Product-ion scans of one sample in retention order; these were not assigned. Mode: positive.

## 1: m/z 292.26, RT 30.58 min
157.9231;1.1% 166.1419;3.1% 173.1396;1.5% 178.1081;1.2% 179.1598;1.8% 188.1912;2.6% 200.2027;1.3% 203.0964;1.4% 206.8832;2.0% 212.1054;1.2% 218.1386;1.5% 219.1470;100.0% 220.0573;3.4% 222.1116;1.9% 228.0737;1.9% 232.1784;3.7% 233.0638;2.8% 233.9867;2.3% 238.1805;1.1% 246.1641;7.8% 247.1561;3.7% 248.1297;6.1% 249.1163;3.3% 250.0636;3.5% 251.1441;2.2% 252.1002;1.7% 256.1497;1.4% 261.0940;1.2% 263.9483;2.7% 265.1205;3.3% 274.1565;25.6% 275.2028;14.8% 277.1308;3.2%

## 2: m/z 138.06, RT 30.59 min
56.0382;9.8% 70.9439;5.2% 81.9210;5.9% 93.1103;3.3% 94.0800;4.8% 95.0073;18.8% 95.9364;52.5% 96.9246;100.0% 106.8778;4.9% 109.8968;62.1% 111.0182;36.3% 120.0428;15.6% 120.9615;61.6% 121.9804;7.7%

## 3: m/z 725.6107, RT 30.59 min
217.8307;10.1% 281.9007;11.3% 310.2378;7.9% 316.0290;12.0% 324.2530;13.6% 330.0303;11.7% 340.9690;12.8% 389.3489;12.1% 401.1696;16.1% 402.3914;10.6% 409.3749;11.4% 425.2002;17.4% 430.9746;50.3% 432.0405;100.0% 443.3214;14.0% 446.3473;14.2% 447.1581;16.3% 449.1590;12.8% 450.1581;19.0% 493.1415;8.6% 495.4203;9.0% 506.1358;11.8% 550.0574;10.2% 563.2339;11.5% 569.5852;9.0% 583.5068;12.0% 611.3058;17.3% 641.3707;15.8% 668.1464;9.0% 680.5536;33.4% 682.3965;25.7% 684.1375;7.9% 687.8387;8.4% 697.8295;10.2% 708.0900;18.6% 708.6135;19.5%

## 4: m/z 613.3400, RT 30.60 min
210.1973;10.7% 233.0538;10.0% 250.0945;10.1% 275.0249;7.4% 289.1461;7.2% 305.2381;8.2% 383.1262;8.6% 397.0165;8.9% 424.1678;9.3% 432.2916;8.6% 467.0695;12.5% 469.0269;10.2% 481.2524;11.9% 485.2599;11.0% 486.3690;16.8% 487.2046;10.6% 508.3849;10.3% 527.9961;18.3% 539.1652;25.0% 540.4219;15.8% 543.0354;10.7% 544.6829;13.3% 551.2842;13.1% 553.2457;26.7% 554.0896;11.9% 555.0756;18.5% 567.1350;69.9% 569.3275;42.0% 570.1146;16.4% 571.1063;13.7% 576.8839;29.7% 584.3269;8.5% 585.1973;11.7% 586.2990;34.4% 595.3012;100.0% 596.2099;29.3%

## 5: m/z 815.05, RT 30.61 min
384.1491;20.2% 398.2278;38.1% 400.3958;54.0% 403.1818;23.0% 421.0933;43.4% 440.0757;35.9% 443.2221;39.1% 454.4773;37.0% 466.2040;73.7% 475.3712;38.2% 484.2164;59.4% 514.2898;64.9% 515.1306;46.9% 517.4818;20.1% 520.5718;35.9% 536.8129;22.4% 540.1791;22.8% 542.5001;23.7% 563.0750;44.0% 593.1419;20.1% 603.0986;24.7% 664.4332;20.6% 678.7593;38.4% 679.4630;28.1% 686.4109;34.6% 699.1699;25.3% 729.2669;34.4% 743.5661;41.8% 746.9545;36.4% 754.3169;21.9% 756.5608;23.6% 757.0953;24.6% 768.8343;59.5% 770.4971;34.2% 786.2424;30.2% 796.4506;100.0%

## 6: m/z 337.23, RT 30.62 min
124.0366;3.9% 179.2289;5.4% 202.1061;6.3% 212.2160;3.9% 214.1247;4.4% 222.1382;5.0% 236.1031;5.5% 237.1365;7.8% 253.2342;4.4% 257.3088;4.7% 259.1820;4.6% 263.1531;5.6% 265.1602;6.7% 266.1503;4.5% 267.0893;4.5% 277.1189;12.0% 278.1068;7.6% 279.0121;21.6% 280.2420;4.3% 281.1118;5.5% 291.1003;18.4% 292.1463;12.1% 293.0200;18.5% 294.1304;20.4% 295.0541;15.9% 296.1028;9.3% 301.1010;10.3% 302.2118;8.2% 305.1021;10.6% 306.2178;7.8% 309.0297;15.8% 310.2415;10.5% 319.2134;100.0% 320.1151;49.7% 321.1903;8.0% 322.2145;5.2%

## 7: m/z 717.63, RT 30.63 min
361.2275;22.6% 366.2212;21.9% 410.1789;40.8% 416.3353;23.5% 447.0125;44.4% 460.2994;25.5% 461.1285;32.8% 490.3371;22.2% 503.5837;20.0% 513.2143;24.2% 519.4707;21.4% 525.0092;19.5% 551.8674;18.4% 553.3331;20.8% 576.6370;46.1% 587.2265;20.9% 595.4489;18.4% 618.6068;42.3% 641.2598;19.7% 649.2251;100.0% 656.5536;43.6% 657.4358;31.1% 658.0953;18.4% 659.4642;35.5% 671.3140;46.0% 671.9408;40.2% 673.1469;20.8% 674.1138;27.7% 676.2147;22.7% 687.3541;22.8% 689.0930;41.4% 690.1456;24.6% 698.9308;24.9% 699.5093;43.3% 702.3934;28.2% 708.2973;60.5%

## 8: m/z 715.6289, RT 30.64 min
303.1666;43.8% 348.2660;36.1% 361.2796;32.3% 387.2665;39.1% 394.0507;43.8% 399.0146;32.0% 406.0916;32.4% 419.2531;35.5% 454.4374;28.8% 470.0937;60.1% 480.1266;100.0% 480.7161;29.0% 485.3643;35.8% 487.2109;78.1% 499.0571;32.0% 500.9730;34.2% 511.2991;36.7% 555.0626;37.8% 559.6607;30.4% 578.7940;64.2% 585.2593;49.1% 589.8305;28.0% 591.5710;30.8% 598.9443;50.8% 612.9424;59.7% 639.3265;47.8% 646.5765;41.9% 654.2972;46.5% 655.4516;34.0% 657.4841;60.7% 669.3287;36.9% 671.4054;30.3% 672.2720;52.7% 673.3808;62.9% 697.5413;60.8% 699.3159;77.9%

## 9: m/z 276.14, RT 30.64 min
137.9639;6.8% 174.0364;6.1% 176.1181;4.5% 187.1791;6.3% 189.1681;9.6% 190.0949;11.0% 191.0479;6.1% 192.1026;6.8% 193.1552;5.9% 196.0574;4.8% 202.0055;7.4% 203.1181;6.3% 204.0522;7.7% 214.0492;7.7% 215.0522;13.1% 216.1540;17.1% 217.0431;22.0% 218.1300;11.6% 219.1766;4.8% 220.0652;4.5% 230.2295;26.4% 230.9690;9.4% 232.0415;21.0% 233.1501;13.9% 234.0998;18.3% 235.1770;4.9% 240.2653;6.1% 244.1753;8.2% 246.1633;9.5% 247.0064;6.9% 248.0818;26.3% 253.2653;4.6% 257.0553;10.0% 258.1531;100.0% 259.1452;30.4% 261.2534;12.1%

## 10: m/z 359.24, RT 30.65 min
162.9793;8.1% 199.0640;8.7% 203.1039;10.4% 234.0976;9.2% 236.1699;8.7% 242.1381;9.1% 245.0357;9.2% 259.0625;7.8% 260.1502;14.9% 271.3329;12.8% 272.1456;10.4% 274.2548;19.4% 278.1851;9.9% 286.3083;8.6% 287.0954;13.3% 291.2217;9.5% 296.0547;8.4% 297.0261;9.3% 299.1198;26.4% 300.1422;18.6% 301.1949;11.7% 302.0819;11.5% 313.0902;7.9% 314.1913;39.1% 315.1904;39.1% 316.2019;25.0% 317.1776;8.7% 318.0861;14.4% 327.1811;9.0% 330.3315;9.2% 331.2365;19.4% 332.1298;12.2% 340.1220;16.3% 341.1365;100.0% 342.1142;69.9% 343.1049;9.9%

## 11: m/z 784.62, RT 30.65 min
319.2480;30.9% 340.0424;21.4% 379.2523;22.4% 397.2735;30.0% 398.3209;23.2% 406.1482;16.1% 444.3686;31.6% 446.1920;19.2% 451.3027;17.9% 452.3846;39.6% 454.1834;30.7% 494.1294;25.9% 499.2954;27.1% 548.5129;20.5% 555.3916;21.2% 580.2434;19.2% 609.6348;20.1% 639.3109;15.6% 664.4698;74.8% 666.4577;91.4% 667.0623;49.4% 668.3662;100.0% 702.9784;21.5% 720.4089;15.8% 724.2839;40.2% 724.9969;29.2% 726.3875;27.2% 729.9080;24.6% 738.1779;38.2% 739.8694;30.3% 740.5776;17.8% 748.3433;16.6% 749.0486;22.9% 755.8019;19.1% 766.0665;16.5% 766.6582;21.7%

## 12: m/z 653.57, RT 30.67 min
284.8021;4.0% 307.2715;4.8% 332.9143;4.5% 334.1187;4.1% 338.1621;4.0% 344.9713;3.4% 379.1483;4.6% 380.4146;3.0% 383.0646;4.3% 387.0768;7.6% 450.2386;3.4% 477.8922;3.7% 478.5432;3.4% 492.9168;4.4% 504.1122;4.1% 516.5599;3.9% 534.8578;4.2% 536.2083;5.7% 548.3824;6.4% 567.8964;6.2% 568.8126;3.1% 575.3049;5.5% 580.1437;3.1% 584.9233;11.3% 595.3131;5.4% 596.2042;4.5% 606.9554;12.2% 607.6695;6.1% 609.5270;5.7% 610.2332;4.2% 615.9028;3.6% 617.7983;7.4% 623.6153;8.5% 635.2400;17.4% 636.0939;16.0% 653.5626;100.0%

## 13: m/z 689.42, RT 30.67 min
305.2097;15.1% 314.1068;12.5% 334.0729;9.3% 339.0823;9.3% 350.8909;9.1% 357.9296;9.3% 362.7975;10.5% 364.7838;8.5% 371.3673;6.9% 372.1806;8.3% 380.2303;7.9% 382.3758;13.5% 409.7510;7.8% 416.0887;13.4% 464.7451;14.7% 497.0372;7.8% 500.7534;7.3% 551.0950;13.8% 552.8276;7.4% 572.9481;16.0% 577.5246;16.7% 588.4045;10.4% 601.3688;13.9% 605.7465;11.3% 612.9737;15.8% 621.2660;22.3% 625.2117;19.5% 628.9434;29.2% 630.1796;20.3% 642.3589;11.4% 643.2208;19.6% 645.4402;46.7% 646.3299;29.0% 670.3314;42.3% 671.3037;100.0% 671.9482;8.4%

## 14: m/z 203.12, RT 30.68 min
73.9786;5.7% 85.9996;3.1% 118.9569;8.0% 122.9213;5.5% 133.0080;3.1% 134.1305;6.9% 134.8871;14.3% 143.9634;3.4% 146.1153;10.8% 147.0331;3.9% 148.1159;6.1% 149.0094;7.4% 158.1089;11.6% 159.1808;8.7% 159.9182;27.5% 161.0377;24.1% 161.9446;48.8% 163.0016;4.9% 169.9828;13.0% 171.1261;5.3% 173.0830;4.6% 174.0890;8.5% 175.0123;100.0% 175.9947;27.3% 180.0112;7.7% 185.0611;43.2% 186.0119;65.3% 187.0737;4.1% 187.9853;80.9%

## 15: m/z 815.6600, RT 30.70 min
330.3016;5.5% 345.1205;5.7% 375.3123;13.3% 430.3775;9.9% 443.0893;5.7% 455.4295;12.3% 457.0773;7.2% 477.1140;9.2% 481.3041;9.4% 492.8487;6.4% 497.2689;5.4% 505.1546;7.3% 507.2085;8.8% 512.3521;6.0% 519.5380;8.8% 581.4228;8.2% 587.7189;6.5% 593.4690;5.6% 613.3492;5.6% 635.5528;8.6% 655.5504;11.4% 678.9791;8.1% 680.1035;11.0% 688.9586;6.7% 725.4246;18.4% 727.5331;6.7% 757.4597;100.0% 768.8069;18.6% 769.3975;12.1% 773.3885;37.6% 775.0101;14.7% 775.7766;15.5% 777.2880;6.5% 787.2775;12.3% 797.2100;9.8% 799.3493;10.0%

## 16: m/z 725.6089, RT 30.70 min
217.0255;4.5% 337.0981;3.4% 362.2522;4.3% 380.9931;4.1% 390.1539;3.3% 393.0609;3.9% 421.4328;6.2% 423.2726;5.8% 431.0512;100.0% 432.2783;4.3% 442.7976;3.6% 445.2872;5.3% 448.8047;5.9% 449.4042;14.8% 473.2780;4.2% 522.1937;5.7% 524.5267;4.3% 549.2619;7.9% 575.1422;3.8% 588.7415;5.1% 589.4664;4.3% 590.3313;4.0% 607.2010;7.5% 639.5867;5.4% 655.2270;8.9% 656.8683;5.0% 657.4591;3.7% 666.7416;4.8% 679.1569;6.4% 679.6707;8.2% 681.3511;13.6% 689.5612;6.1% 707.0509;8.8% 707.5537;3.7% 708.2991;4.0% 710.7820;4.5%

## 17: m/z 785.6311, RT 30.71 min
254.9298;14.3% 310.0074;12.1% 337.1629;14.5% 385.2326;13.8% 412.8921;12.0% 431.0192;19.0% 445.0010;15.5% 457.1678;38.0% 482.0118;26.6% 492.9324;15.7% 507.2365;22.2% 518.9067;17.3% 529.3934;16.9% 538.8399;12.6% 577.4481;19.6% 585.6320;13.8% 625.2700;29.8% 636.5108;11.6% 659.8094;19.6% 666.5668;15.2% 668.0380;29.5% 683.1523;100.0% 705.0306;15.6% 717.9047;23.4% 722.8282;21.1% 725.3630;80.8% 727.6252;40.0% 732.5740;18.0% 739.2493;15.4% 740.1907;16.5% 741.4697;12.4% 743.3374;59.5% 753.7354;20.7% 756.9161;18.8% 767.1173;42.3% 767.8746;29.1%

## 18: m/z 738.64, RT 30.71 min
220.8122;12.0% 312.3046;11.9% 315.3217;10.2% 333.2424;18.9% 351.1801;20.8% 356.1587;14.6% 359.0877;12.1% 360.2093;19.7% 379.0667;15.5% 402.2378;12.9% 403.1944;12.7% 406.9012;9.0% 412.5040;17.1% 439.3687;9.3% 445.3727;21.2% 457.2000;18.6% 469.1651;15.1% 471.2868;19.5% 482.4806;8.7% 501.1655;17.9% 508.9923;12.3% 545.9130;8.7% 548.6448;27.3% 565.6354;13.1% 602.4238;24.7% 626.7148;15.9% 640.3638;10.2% 654.2473;35.1% 679.2963;16.8% 692.0084;27.2% 694.1066;20.3% 695.4172;23.2% 697.6791;13.6% 703.6433;21.1% 720.3326;100.0% 721.4279;36.9%

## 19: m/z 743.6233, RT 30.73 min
305.0847;17.3% 350.2273;11.0% 377.0534;11.8% 389.0102;11.4% 402.2542;12.9% 405.1487;24.7% 413.4967;12.9% 429.3856;13.9% 436.2915;16.2% 437.1254;20.3% 447.1503;16.0% 489.2731;29.3% 499.2226;15.5% 530.9312;22.9% 538.6137;22.3% 539.8759;13.8% 593.1606;11.2% 603.2345;27.6% 607.0357;45.3% 612.1510;15.8% 617.8517;22.8% 637.8407;18.4% 644.6670;13.9% 661.5570;11.1% 674.8066;33.4% 682.2618;27.0% 683.2736;30.9% 684.1162;14.9% 692.7510;10.6% 697.4031;10.7% 699.2157;25.1% 701.6262;33.3% 712.2354;13.0% 725.3859;100.0% 726.1752;20.3% 727.5020;19.3%

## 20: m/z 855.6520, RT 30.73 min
348.2404;20.0% 369.9191;20.2% 403.1478;33.8% 413.1101;19.8% 417.7436;38.3% 431.1751;26.2% 472.2609;25.6% 479.1154;28.2% 519.3425;41.5% 523.2477;54.3% 523.9108;21.4% 525.0412;22.8% 527.5771;63.4% 529.1293;16.5% 548.1896;100.0% 557.3788;16.0% 562.1671;21.0% 569.3112;36.2% 637.1116;21.9% 643.1229;22.0% 655.9033;26.5% 664.2274;45.1% 669.2913;67.9% 718.4260;80.2% 719.8506;63.0% 720.9177;30.3% 726.7584;33.6% 772.5305;19.0% 786.7698;82.7% 793.2143;34.1% 809.4416;60.2% 817.1924;18.9% 819.4237;25.2% 820.2006;34.6% 827.4442;24.1% 837.6707;21.4%

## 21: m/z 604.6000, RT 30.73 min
256.7625;15.1% 262.1523;26.0% 276.0604;12.6% 293.2184;12.0% 360.2307;16.1% 388.1582;27.6% 395.0729;14.7% 399.2607;13.4% 400.1857;12.4% 407.1059;15.8% 415.2801;33.5% 428.9214;41.9% 429.4626;11.4% 463.3411;16.7% 478.2433;12.0% 481.4023;14.6% 488.5248;32.6% 502.9680;20.5% 518.9921;25.2% 522.3179;22.1% 536.3843;12.5% 543.1179;13.4% 544.5712;20.6% 545.3318;24.2% 546.2812;18.7% 547.2276;26.4% 559.4611;18.7% 560.5051;13.0% 561.3504;49.3% 562.3102;32.2% 568.3295;18.5% 569.0965;24.4% 576.2078;11.4% 577.3019;29.4% 586.4075;50.0% 587.2145;100.0%

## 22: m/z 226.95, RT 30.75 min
90.8948;7.0% 113.0563;1.3% 113.9768;1.2% 120.9342;1.6% 137.0186;1.8% 138.0530;1.6% 139.9037;1.4% 141.9511;1.4% 150.1418;1.3% 152.0932;3.0% 153.0291;1.6% 154.1968;2.1% 158.9184;100.0% 166.0497;5.5% 167.1231;6.7% 168.0386;4.0% 169.0219;3.2% 170.0257;1.4% 180.1313;1.4% 181.1459;5.0% 183.0594;3.1% 184.0460;6.5% 185.0114;3.3% 185.9441;5.6% 190.8846;1.7% 196.0952;1.7% 198.0617;5.2% 198.9733;7.5% 200.0933;1.5% 206.0953;1.3% 208.0787;15.6% 209.1551;18.3% 210.0691;4.6% 211.1705;1.9% 212.0246;2.6% 217.9720;2.0%

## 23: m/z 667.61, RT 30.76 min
226.1066;21.9% 333.0090;17.6% 343.0564;12.6% 345.2715;13.1% 353.0687;26.2% 357.0984;23.7% 361.1639;18.9% 408.8278;12.2% 413.0780;12.1% 424.1277;13.1% 426.3608;23.6% 452.0701;20.2% 483.2196;14.3% 485.2288;17.8% 487.7125;19.7% 491.3202;14.1% 495.1752;12.0% 563.9723;15.4% 587.3896;33.1% 598.9669;14.2% 600.1143;21.4% 603.6271;22.4% 607.1490;17.3% 608.4986;23.4% 609.5502;19.5% 610.4058;15.7% 619.1392;19.8% 620.7435;44.8% 623.1147;36.2% 624.1362;17.4% 631.3125;23.4% 640.0693;17.4% 649.1705;100.0% 650.1074;50.1% 650.7977;17.7% 651.6965;14.6%

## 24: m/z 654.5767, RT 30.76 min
205.1419;8.8% 286.3263;10.8% 306.1793;13.9% 308.1880;21.9% 361.3404;12.8% 364.8658;9.7% 371.1425;16.2% 383.1489;22.9% 385.2308;22.9% 399.8361;10.0% 408.1971;9.8% 423.8548;14.6% 428.7022;21.4% 434.9804;12.8% 450.2025;14.8% 453.3344;10.2% 479.1186;15.4% 480.3081;10.7% 486.3322;18.9% 503.5705;12.9% 518.1024;9.8% 526.8378;23.6% 554.6575;9.3% 569.7832;12.0% 581.3719;18.1% 584.2368;9.8% 586.9616;11.5% 595.4285;17.5% 597.5223;15.2% 607.9815;22.7% 610.4201;19.4% 618.4733;24.4% 624.2406;32.0% 627.2081;21.5% 636.2891;100.0% 636.9502;18.8%

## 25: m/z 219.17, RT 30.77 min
82.8672;1.8% 121.0457;1.7% 123.0305;1.2% 137.1711;1.3% 147.0181;1.7% 148.9987;1.7% 159.0674;1.4% 160.0658;5.8% 160.9717;4.9% 162.0862;1.9% 163.0910;1.8% 164.0632;2.1% 172.1976;1.0% 174.1573;3.7% 175.0849;3.6% 176.0717;3.9% 176.9789;11.9% 177.9527;7.8% 185.2093;1.4% 188.1161;3.1% 189.1610;5.5% 190.0350;1.7% 191.1033;7.2% 192.1429;2.2% 200.2325;2.2% 201.1011;10.2% 202.0825;13.6% 203.1185;100.0% 204.1022;3.0% 205.0627;1.7%

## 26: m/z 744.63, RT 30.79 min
258.0990;12.3% 302.1966;8.9% 361.3068;7.0% 365.3092;12.6% 387.2543;10.8% 411.1942;8.8% 415.2805;10.7% 420.4802;6.5% 445.1893;15.5% 449.2641;8.6% 453.0622;8.3% 470.3761;7.2% 481.3922;7.7% 495.4676;8.4% 507.4441;11.0% 551.3568;21.5% 558.9484;8.0% 564.6520;10.8% 566.4973;19.5% 572.5663;7.1% 573.4080;7.4% 587.3976;6.6% 625.0612;20.7% 628.3317;6.8% 663.1343;11.3% 672.3613;15.0% 676.9906;10.6% 684.5835;32.6% 685.3301;9.2% 697.8464;8.8% 700.3853;13.7% 709.0178;11.9% 715.7360;10.3% 726.3268;100.0% 727.0321;42.6% 728.6473;17.5%

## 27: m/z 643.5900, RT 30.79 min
325.3316;17.7% 326.2328;25.3% 327.2746;22.8% 332.1982;21.9% 352.3474;14.8% 357.1070;34.4% 359.1572;12.6% 376.2219;19.0% 385.0448;19.5% 388.2214;21.0% 415.0164;13.3% 435.2626;16.7% 440.1904;16.7% 454.9727;13.4% 460.1307;33.4% 474.5564;26.5% 483.1561;13.7% 498.5002;12.5% 518.3006;17.4% 531.4525;29.1% 537.6170;16.1% 544.1275;14.7% 575.1797;41.5% 576.0121;17.3% 580.3176;19.3% 593.0192;14.0% 598.1691;28.5% 599.0914;27.3% 599.8248;29.3% 601.2980;13.7% 605.6570;14.3% 606.7163;19.5% 624.9464;31.7% 625.4730;100.0% 626.4681;22.6% 627.4950;14.1%

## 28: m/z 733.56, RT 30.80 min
273.9854;12.6% 300.1637;14.3% 309.1820;38.0% 323.1764;31.8% 343.1817;12.4% 345.0137;15.1% 393.1525;25.8% 402.4874;18.4% 421.0755;15.5% 428.2827;19.3% 497.9709;16.1% 510.2206;23.6% 511.8445;18.7% 523.1237;12.5% 570.9819;33.4% 572.3758;17.7% 595.3607;23.4% 596.9581;27.0% 615.0117;35.7% 641.3685;22.6% 664.3294;22.2% 665.0668;13.8% 665.7341;21.4% 675.5056;20.2% 676.3409;24.3% 687.2180;15.5% 687.8148;17.7% 688.9072;36.1% 689.4811;39.2% 690.1702;12.4% 698.2147;24.8% 701.8691;13.9% 705.5564;26.2% 715.0447;100.0% 715.9775;33.2% 717.2482;22.9%

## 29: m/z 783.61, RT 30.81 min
312.1801;12.4% 397.0337;10.8% 402.1811;13.5% 436.1555;13.4% 444.9682;17.9% 447.1967;14.7% 476.2202;16.7% 498.9751;38.4% 511.3955;17.5% 533.1528;24.8% 581.7368;13.4% 582.8925;14.1% 621.9250;21.5% 623.5475;22.5% 624.7836;11.0% 625.6450;15.5% 626.5341;14.1% 630.9124;19.8% 647.3047;25.5% 655.2573;21.2% 666.3799;29.0% 668.4908;48.3% 669.8602;10.5% 673.3478;12.7% 675.7214;12.1% 693.5315;25.8% 702.3210;13.6% 714.8964;37.3% 722.6816;35.7% 723.8528;16.3% 725.5546;20.7% 730.1113;18.0% 735.2580;20.5% 737.0042;33.7% 765.4010;100.0% 769.3167;19.8%

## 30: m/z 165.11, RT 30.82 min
59.0037;2.8% 82.8783;32.7% 84.1103;2.4% 96.0707;4.0% 96.9936;4.9% 109.0773;3.0% 122.0180;6.0% 122.9997;19.2% 124.0496;87.8% 136.9427;8.3% 138.0110;2.1% 143.8470;2.7% 147.1631;21.7% 147.9867;100.0% 149.0894;3.4% 150.0025;3.3%

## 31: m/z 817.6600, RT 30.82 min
288.0611;16.9% 303.2797;16.4% 347.2677;27.5% 377.3441;21.1% 383.1578;20.7% 399.0894;20.5% 402.3734;14.9% 408.2023;47.9% 419.1542;15.8% 424.2465;23.7% 429.3117;27.2% 437.2821;12.9% 461.4146;16.1% 493.2836;28.4% 505.4830;17.7% 521.3628;33.0% 526.3423;39.2% 529.4154;15.6% 544.8690;19.6% 560.3203;13.5% 561.6188;12.5% 562.3406;26.9% 643.2704;50.1% 647.3332;36.2% 655.2358;22.5% 657.4992;14.7% 671.6979;17.5% 680.4654;28.8% 729.4108;41.7% 758.5972;52.2% 759.4478;100.0% 764.3277;18.8% 770.4990;29.5% 775.3168;29.6% 798.6985;14.8% 799.4751;50.4%

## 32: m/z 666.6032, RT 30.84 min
272.1349;21.3% 287.9369;24.0% 289.3026;23.7% 300.3653;31.4% 309.1363;18.9% 316.1712;35.1% 373.1539;21.4% 383.1764;22.1% 385.1989;35.8% 399.2045;20.8% 402.2337;45.8% 453.3760;20.9% 463.2574;32.0% 478.2439;19.9% 491.5717;19.5% 493.1922;28.4% 499.1758;21.0% 529.9113;21.2% 538.0331;25.1% 541.3132;20.2% 548.5152;30.6% 550.6254;21.8% 552.0411;21.8% 567.6003;28.3% 580.3936;17.4% 593.5193;27.9% 602.4369;48.3% 608.0536;21.1% 619.8415;31.0% 620.4626;100.0% 621.3859;34.6% 622.8446;66.3% 623.4265;34.5% 630.7458;29.4% 648.2750;66.7% 649.3259;56.9%

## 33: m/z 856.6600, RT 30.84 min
311.9013;21.3% 362.3432;37.4% 396.1495;66.7% 418.1968;27.3% 424.2885;22.1% 432.8390;21.0% 443.9359;42.6% 452.0846;46.1% 470.9518;68.6% 473.0459;18.9% 515.0385;25.9% 548.3864;37.4% 585.5444;50.2% 600.1491;89.4% 645.3679;43.2% 670.4139;37.9% 698.6628;45.4% 718.6512;29.2% 719.7960;75.8% 720.7672;29.5% 724.3385;22.3% 730.3318;27.3% 736.5743;35.6% 754.6284;16.5% 757.7603;47.1% 782.5645;23.5% 784.8743;22.9% 787.7263;67.8% 788.4996;48.1% 792.8411;100.0% 793.5732;33.4% 798.2353;80.9% 809.9052;31.9% 812.3785;62.8% 819.7203;55.5% 838.3725;27.4%

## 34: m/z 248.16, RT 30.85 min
123.8591;7.5% 125.1315;3.8% 150.0221;3.7% 160.2034;4.5% 160.9884;6.8% 162.0564;11.0% 166.0584;3.5% 174.1097;8.0% 174.8077;10.6% 176.0101;11.6% 176.9439;4.6% 178.1856;3.3% 178.9392;5.3% 188.0983;12.2% 189.1948;23.8% 190.1265;12.7% 191.0456;4.6% 191.9669;11.7% 202.1810;14.7% 203.1534;13.5% 204.0734;18.6% 205.1092;28.2% 206.0911;38.2% 206.7725;10.4% 212.2107;5.0% 216.1321;8.5% 217.1723;3.2% 218.0755;11.1% 219.2516;10.9% 220.0807;24.9% 221.0338;5.6% 228.9878;6.0% 230.1468;100.0% 231.0247;56.1% 233.1637;12.5% 234.0646;3.4%

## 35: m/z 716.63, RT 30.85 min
226.9706;47.6% 285.2123;14.5% 330.3170;32.4% 332.3351;19.9% 333.0131;26.2% 337.1303;27.4% 352.0547;20.2% 353.3286;15.7% 381.2388;22.4% 387.2584;23.5% 403.1569;14.9% 404.9972;19.3% 436.1446;18.9% 523.0566;13.4% 543.4169;19.7% 559.5219;24.7% 570.4070;21.9% 572.6619;15.3% 575.3000;100.0% 596.1342;21.9% 605.3160;17.0% 613.4207;29.5% 618.1134;23.2% 648.7037;24.3% 653.6182;31.3% 657.3417;27.4% 657.9229;29.9% 658.4716;47.5% 659.1951;27.2% 671.1718;35.5% 672.4307;51.9% 679.7379;17.5% 680.4818;27.4% 689.1517;40.8% 698.0820;24.5% 698.9963;31.8%

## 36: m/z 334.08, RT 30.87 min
150.0709;5.8% 163.2028;4.6% 165.9031;3.4% 177.1496;3.6% 180.1295;4.2% 188.1194;4.3% 188.8750;3.4% 202.0363;3.5% 203.2200;6.1% 205.1190;4.4% 206.0827;3.7% 217.2558;7.2% 234.1864;3.6% 250.8883;6.4% 260.0880;7.2% 262.2047;3.9% 272.2317;12.1% 274.2145;11.4% 275.1479;13.6% 276.1440;11.3% 287.1177;7.2% 288.1874;24.1% 289.0359;9.1% 290.2696;13.8% 291.2000;13.4% 292.0548;8.3% 292.8328;3.6% 298.1068;11.4% 302.1696;6.6% 305.1364;9.0% 306.0649;17.5% 307.2337;3.8% 315.1248;44.2% 316.1828;100.0% 317.0753;16.0% 318.2822;4.9%

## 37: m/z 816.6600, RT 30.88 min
262.1801;12.7% 265.1419;23.6% 308.0100;13.8% 311.2703;16.7% 361.2608;13.3% 415.2813;12.2% 418.3746;12.1% 421.3430;14.7% 453.1814;14.6% 456.1475;15.3% 466.3426;25.2% 495.4818;12.5% 518.9947;20.4% 566.3224;17.4% 570.3047;15.1% 603.4007;27.6% 642.4538;14.5% 658.4797;12.8% 678.2819;22.0% 679.7203;17.0% 688.1321;24.8% 690.2593;13.1% 710.3024;37.0% 725.4983;41.1% 726.3568;35.5% 744.1406;24.4% 747.9243;19.0% 758.4648;100.0% 770.2488;25.0% 772.4578;16.2% 774.3655;33.2% 775.7962;45.2% 780.2164;20.1% 780.7204;15.5% 797.9418;36.8% 798.5912;32.3%

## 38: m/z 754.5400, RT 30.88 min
246.0311;2.4% 300.9846;3.0% 363.1665;2.9% 367.0609;3.4% 374.0820;2.5% 392.1293;3.1% 400.3284;2.7% 409.1560;5.5% 426.9814;11.1% 452.2577;2.3% 462.1740;2.5% 467.3718;5.0% 488.0573;2.3% 493.4873;3.9% 501.6647;3.3% 516.9573;4.9% 528.1636;2.2% 557.2135;4.6% 564.2568;3.1% 571.4321;11.3% 592.3965;3.1% 617.8958;2.8% 634.9005;2.4% 638.4042;3.3% 648.5925;3.8% 652.5610;4.0% 672.7164;2.8% 682.5570;3.7% 683.2049;4.4% 685.8738;6.6% 695.3760;100.0% 710.3334;7.6% 717.7861;3.3% 718.4553;5.9% 736.6908;4.0% 737.5799;2.4%

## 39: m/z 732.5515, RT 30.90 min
315.3403;14.9% 328.2848;13.7% 346.3217;46.6% 350.0683;10.5% 388.1736;27.5% 398.0981;18.5% 398.9928;23.3% 410.2814;16.0% 437.3540;12.6% 450.1446;12.8% 457.3531;22.4% 479.3065;27.1% 532.3992;16.6% 539.3228;10.6% 549.7206;17.9% 550.2800;11.9% 563.7975;50.0% 564.5588;14.4% 587.3516;25.8% 588.1950;13.6% 595.6782;10.5% 614.5984;15.8% 647.1602;39.3% 664.1578;12.0% 664.6985;12.5% 670.4147;17.3% 673.1832;37.2% 674.6425;16.4% 686.2656;32.5% 689.3754;22.2% 696.3271;25.9% 697.0731;22.7% 704.2742;47.5% 705.1992;41.5% 714.2927;100.0% 715.0616;48.2%

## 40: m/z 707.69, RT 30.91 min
337.0551;39.0% 350.0887;22.5% 364.4236;22.3% 378.3147;24.3% 379.2428;26.1% 401.3492;25.5% 406.1471;26.3% 415.0204;20.0% 421.2225;24.5% 437.3785;24.4% 438.8172;27.2% 445.0632;24.1% 459.3090;19.6% 475.3065;24.2% 521.2805;49.8% 546.2532;51.3% 556.5790;18.6% 565.0060;36.5% 567.6783;31.2% 575.4838;39.3% 579.8456;65.9% 592.1892;22.1% 612.3371;22.8% 621.3856;29.9% 623.1205;52.8% 639.1364;27.6% 640.1924;33.7% 648.0004;41.4% 649.3509;42.1% 661.4366;41.7% 662.1125;79.2% 663.4299;58.7% 689.0853;100.0% 689.7133;32.5% 690.2203;40.2% 698.2596;25.7%

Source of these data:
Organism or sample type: Ircinia campana
Acquired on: 7T LTQ FT Ultra, Thermo Fisher Scientific
Method: reverse phase LC, positive ESI, FT-ICR
Material: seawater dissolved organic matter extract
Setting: near-shore hard bottom reef
Treatment: inhalant reef water
Dataset: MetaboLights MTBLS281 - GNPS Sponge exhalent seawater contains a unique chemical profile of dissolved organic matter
